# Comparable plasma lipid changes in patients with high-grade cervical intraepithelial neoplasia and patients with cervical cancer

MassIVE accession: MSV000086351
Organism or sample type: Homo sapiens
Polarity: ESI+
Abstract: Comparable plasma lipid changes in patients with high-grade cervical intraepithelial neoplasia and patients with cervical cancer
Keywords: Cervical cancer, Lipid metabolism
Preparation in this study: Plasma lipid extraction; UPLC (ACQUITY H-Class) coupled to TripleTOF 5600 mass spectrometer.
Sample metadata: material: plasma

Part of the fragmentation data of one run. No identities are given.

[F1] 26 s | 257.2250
- major (15-100%): 54.9913,59.0632,173.1243,197.0825,214.9570,215.1787,240.1437,257.2262

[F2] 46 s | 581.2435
- major (15-100%): 581.2426
- minor (0-15%): 130.1557,139.9132,215.1287,253.1071,295.0924,295.1070,297.1299,302.1558,321.2589,398.2390,435.8280,490.4536,493.0039,493.0415,537.2501

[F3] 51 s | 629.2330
- major (15-100%): 629.2299,629.2405
- minor (0-15%): 225.0662,321.1024,331.0986,350.2407,539.8183,547.3057,567.0553,567.1428,567.8732,568.8163

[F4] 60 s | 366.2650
- major (15-100%): 88.1095,88.1122,88.1149,366.2694
- minor (0-15%): 87.8922,279.0933,324.1937

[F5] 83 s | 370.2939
- major (15-100%): 370.2903,370.2957
- minor (0-15%): 85.0282,88.1108,102.1249,139.1122,165.1338,173.1337,185.1651,209.1837,215.1352,240.9634,260.2079,265.1312,287.2121,296.1229,311.2270

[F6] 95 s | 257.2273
- major (15-100%): 98.9755,173.1301,197.0887,198.9616,212.9670,215.1437,257.2266

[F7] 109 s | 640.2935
- major (15-100%): 640.2891,640.2963
- minor (0-15%): 104.1179,580.2590,638.3100

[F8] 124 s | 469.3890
- major (15-100%): 433.3576,433.3664,433.3723,451.3708,469.3866,469.3927
- minor (0-15%): 367.3516,415.3482

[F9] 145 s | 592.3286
- major (15-100%): 592.3256
- minor (0-15%): 104.1109,516.8398,529.2640,530.3177,530.9393,532.2847,532.8847,533.2468,534.3371,548.8770

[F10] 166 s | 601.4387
- major (15-100%): 592.9186,601.4399,601.4468
- minor (0-15%): 541.1959,593.4211

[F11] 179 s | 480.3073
- major (15-100%): 339.2834,339.2965,480.3075
- minor (0-15%): 57.0750,462.3092

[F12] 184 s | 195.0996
- major (15-100%): 87.0480,88.1137,89.0632,133.0786,133.0916,135.0417,136.0451,137.1134,137.1333,151.0917,163.0816,177.1090
